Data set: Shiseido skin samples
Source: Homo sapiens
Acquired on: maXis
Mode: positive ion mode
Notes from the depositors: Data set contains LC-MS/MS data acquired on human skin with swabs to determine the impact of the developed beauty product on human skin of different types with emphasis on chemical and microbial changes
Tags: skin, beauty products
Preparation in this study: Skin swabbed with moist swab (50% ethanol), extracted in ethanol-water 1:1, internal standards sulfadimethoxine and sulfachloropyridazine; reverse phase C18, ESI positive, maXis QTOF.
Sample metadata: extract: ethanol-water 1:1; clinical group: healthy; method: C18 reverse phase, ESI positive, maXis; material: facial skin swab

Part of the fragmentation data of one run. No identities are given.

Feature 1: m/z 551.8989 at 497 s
  549.446  100
  89.063  58
  402.314  23
  510.981  20
  380.295  20
  530.501  20
  537.998  19
  421.248  19
  308.239  18
  538.485  18
  392.790  17
  431.945  16
  97.099  16
  190.948  16

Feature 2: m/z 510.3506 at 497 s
  510.347  100
  89.060  8
  210.116  7
  217.107  6
  211.144  6
  262.258  6
  83.086  5
  499.842  5
  461.818  5
  396.172  5
  507.372  5
  343.352  4
  377.220  4
  491.354  4

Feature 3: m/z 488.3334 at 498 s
  488.333  100
  102.070  9
  133.088  8
  263.149  7
  351.698  7
  161.114  7
  265.155  6
  426.793  6
  486.355  6
  83.089  5
  485.369  5
  486.822  5
  331.142  5
  461.744  5

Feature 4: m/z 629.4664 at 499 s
  629.459  100
  627.447  26
  599.426  11
  311.295  9
  364.815  6
  557.407  5
  510.364  4
  281.249  4
  627.645  4
  399.357  4
  199.097  3
  236.238  3
  489.344  3
  127.115  3

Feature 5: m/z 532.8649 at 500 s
  532.863  100
  519.003  41
  530.266  38
  184.070  37
  311.309  36
  516.466  36
  421.276  35
  326.903  32
  415.354  29
  322.836  29
  530.645  28
  526.298  24
  489.339  23
  530.332  21

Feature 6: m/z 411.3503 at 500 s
  409.331  100
  264.025  77
  409.284  71
  396.431  62
  300.895  59
  360.923  59
  296.201  48
  171.001  46

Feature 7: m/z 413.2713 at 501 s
  413.270  100
  411.344  52
  278.911  14
  396.419  12
  411.384  11
  378.411  10
  109.103  9
  300.897  7
  298.883  7
  242.098  7
  360.860  6
  189.131  6
  338.867  6
  372.822  5

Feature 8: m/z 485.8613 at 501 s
  351.710  100
  341.338  77
  351.204  74
  483.368  71
  477.347  68
  420.789  61
  322.882  60
  318.797  58
  97.101  57
  184.888  54
  200.927  49
  420.831  48
  481.259  44
  344.106  43

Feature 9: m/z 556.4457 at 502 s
  556.440  100
  554.440  77
  530.988  46
  311.068  44
  233.172  42
  514.298  42
  407.283  41
  414.279  39
  491.787  39
  173.174  35
  553.383  35
  553.875  35
  242.168  35
  402.363  34

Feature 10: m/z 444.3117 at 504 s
  330.887  100
  380.376  71
  437.041  66
  278.823  51
  377.343  51
  245.033  48
  425.986  46
  442.435  35
  381.383  28
  297.082  19
  424.077  18

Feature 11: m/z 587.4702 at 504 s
  585.436  100
  584.417  22
  311.290  19
  123.113  18
  349.274  12
  415.130  12
  535.879  11
  384.830  11
  188.130  10
  332.922  10
  190.913  9
  222.902  9
  446.750  9
  485.342  9

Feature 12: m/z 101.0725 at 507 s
  101.072  100
  101.020  23

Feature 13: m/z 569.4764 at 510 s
  569.472  100
  282.282  19
  95.088  18
  567.417  17
  566.574  16
  173.157  15
  151.149  15
  204.915  14
  230.940  13
  312.889  13
  551.661  13
  391.846  12
  422.812  11
  285.201  10

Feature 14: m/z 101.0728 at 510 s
  101.071  100
  83.014  11

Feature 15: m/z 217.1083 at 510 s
  217.105  100
  192.965  11
  176.116  10
  200.932  9
  199.088  8
  80.952  7
  160.089  7

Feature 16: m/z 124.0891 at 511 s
  124.087  100
  123.092  13
  124.040  7
  123.111  5

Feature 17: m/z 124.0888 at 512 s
  124.088  100
  108.080  1

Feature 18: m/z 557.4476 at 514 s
  555.889  100
  555.413  94
  205.092  86
  184.890  71
  334.275  63
  342.774  55
  520.746  51
  361.850  48
  162.907  46
  555.484  44
  554.437  41
  323.864  39
  468.832  33
  470.399  33

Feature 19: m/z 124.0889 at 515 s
  124.087  100
  83.058  2

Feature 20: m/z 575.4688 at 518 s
  575.463  100
  573.477  36
  573.507  31
  323.257  19
  203.186  18
  559.209  18
  540.987  18
  360.320  17
  398.840  17
  515.756  16
  111.114  15
  292.189  15
  460.816  15
  409.242  15

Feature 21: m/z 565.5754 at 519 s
  565.569  100
  282.279  77
  310.315  41
  311.315  22
  309.326  17
  299.305  12
  327.350  12
  281.299  11
  563.447  11
  149.135  10
  283.277  10
  563.423  10
  263.242  8
  240.885  8

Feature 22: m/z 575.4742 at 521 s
  575.468  100
  573.396  16
  573.478  15
  97.100  11
  209.020  10
  126.085  9
  316.243  9
  292.197  8
  308.828  8
  334.278  7
  423.739  7
  465.723  7
  558.780  7
  266.969  7

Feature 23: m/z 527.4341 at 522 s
  527.427  100
  525.414  4
  261.147  3
  508.459  2
  479.776  2
  525.297  2
  508.272  1
  434.202  1
  123.117  1
  416.078  1
  523.313  1
  444.751  1
  358.167  1
  418.773  1

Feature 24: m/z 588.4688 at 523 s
  522.794  100
  311.306  78
  316.162  65
  272.187  62
  187.135  58
  309.276  58
  343.844  58
  405.829  55
  207.169  52
  328.295  52
  184.887  46
  428.864  46
  430.835  45
  585.490  45

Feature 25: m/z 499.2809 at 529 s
  499.275  100
  189.003  19
  184.898  16
  284.815  16
  177.165  15
  300.828  13
  153.091  13
  203.181  12
  303.823  12
  463.781  12
  301.200  11
  496.375  10
  304.817  10
  362.905  9

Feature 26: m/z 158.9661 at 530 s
  90.977  100
  158.968  23

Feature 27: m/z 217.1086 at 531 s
  176.090  100
  200.940  94
  169.940  35
  90.982  24

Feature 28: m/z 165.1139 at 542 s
  165.110  100
  123.094  31
  120.082  30
  124.090  17

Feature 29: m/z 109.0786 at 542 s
  109.107  100
  109.077  98
  109.173  47

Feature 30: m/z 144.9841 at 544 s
  121.967  100
  144.986  52
  127.065  22
  88.041  16
  131.961  16
  128.068  13

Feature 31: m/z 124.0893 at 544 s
  124.087  100
  123.090  12
  124.035  2

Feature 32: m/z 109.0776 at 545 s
  109.075  100

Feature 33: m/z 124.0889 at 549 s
  124.088  100
  123.092  12
  124.037  3
  124.159  2
  123.944  1
  123.962  1

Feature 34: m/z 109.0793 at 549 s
  109.077  100
  109.109  18

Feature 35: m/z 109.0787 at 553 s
  109.076  100
  98.512  22

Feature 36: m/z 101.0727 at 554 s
  101.071  100
  100.020  17
  100.123  13

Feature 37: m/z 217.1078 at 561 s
  217.106  100
  80.949  7
  158.964  6
  153.944  4
  96.075  3

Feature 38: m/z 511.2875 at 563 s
  142.937  100
  511.283  26
  308.897  11
  144.942  9
  140.067  9
  93.074  8
  494.954  6
  443.349  5
  469.366  5

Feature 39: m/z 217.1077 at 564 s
  217.107  100
  200.923  9

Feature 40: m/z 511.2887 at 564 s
  142.939  100
  160.947  31
  511.284  27
  257.142  10
  469.380  8
  509.250  7
  300.885  6
  508.409  6
  444.999  5
  161.957  5
  178.956  5
  142.995  4
  509.437  4
  404.424  3

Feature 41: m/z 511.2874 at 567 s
  142.939  100
  511.283  37
  160.953  17
  144.933  7
  469.375  6
  262.864  4
  257.208  3
  175.152  3
  344.992  2
  471.789  2
  178.958  2
  289.120  2
  369.350  2
  208.202  1

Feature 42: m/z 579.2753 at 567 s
  164.920  100
  210.925  18
  577.476  11
  142.934  10
  522.413  5
  312.262  5
  99.047  5
  182.932  4
  563.329  4
  377.224  4
  166.915  4
  285.254  4
  576.500  3
  448.289  3

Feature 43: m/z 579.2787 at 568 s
  164.921  100
  210.927  31
  142.938  24
  262.865  8
  577.464  8
  166.919  7
  354.337  6
  509.430  6
  466.862  6
  200.944  6
  525.296  5
  312.291  5
  562.350  5
  264.263  5

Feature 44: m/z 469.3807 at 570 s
  469.378  100
  287.171  16
  233.090  14
  467.254  11
  326.795  8

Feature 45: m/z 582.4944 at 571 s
  582.491  100
  164.919  24
  334.277  12
  580.469  11
  579.552  11
  243.137  9
  210.924  9
  579.517  9
  364.282  8
  445.245  8
  579.405  8
  433.354  8
  243.212  7
  337.307  7

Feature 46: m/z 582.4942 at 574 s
  582.488  100
  334.275  19
  364.290  6
  164.922  6
  335.273  2
  149.129  2
  137.129  2
  142.091  2
  109.106  2
  121.100  2
  322.992  1
  151.072  1
  198.142  1
  95.083  1

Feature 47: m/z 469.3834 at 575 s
  469.381  100
  279.215  12
  371.374  10
  222.909  9
  422.802  8
  236.101  5
  453.436  5
  382.420  3
  378.411  2
  430.919  2
  466.168  2
  408.388  1

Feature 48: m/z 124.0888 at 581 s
  124.088  100
  83.061  2
  108.079  2

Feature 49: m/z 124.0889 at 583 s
  124.087  100
  123.093  13
  123.966  2
  124.037  2

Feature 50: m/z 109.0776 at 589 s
  109.075  100

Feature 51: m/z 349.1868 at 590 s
  349.184  100
  249.144  13
  347.210  8
  347.176  5

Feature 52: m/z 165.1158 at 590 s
  124.094  100
  122.090  74
  126.133  56
  148.083  51

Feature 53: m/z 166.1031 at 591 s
  166.102  100
  124.085  35
  123.092  24
  135.098  18

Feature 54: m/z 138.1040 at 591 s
  138.103  100
  137.109  44
  137.083  6

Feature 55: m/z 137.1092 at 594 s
  137.110  100
  95.109  56
  120.080  8

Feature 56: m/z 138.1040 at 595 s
  138.105  100
  96.081  18
  98.071  17

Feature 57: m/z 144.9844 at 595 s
  121.966  100
  144.985  77
  103.958  29
  123.969  15
  131.964  14
  121.987  12
  105.954  10

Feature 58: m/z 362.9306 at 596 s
  226.950  100
  90.977  56
  158.970  38
  300.887  25
  159.968  12
  300.927  11
  175.171  10
  158.951  9
  361.155  7
  302.882  5
  265.139  4
  159.857  2

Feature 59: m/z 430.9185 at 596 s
  226.953  100
  158.965  19
  294.935  16
  300.881  14
  322.870  12
  368.871  10
  429.304  9
  429.273  9
  337.836  9
  304.859  8
  364.205  8
  386.230  7
  294.979  7
  343.022  7

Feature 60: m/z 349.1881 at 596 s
  349.185  100
  300.889  22
  216.924  17
  287.159  13
  261.157  4
  167.995  3
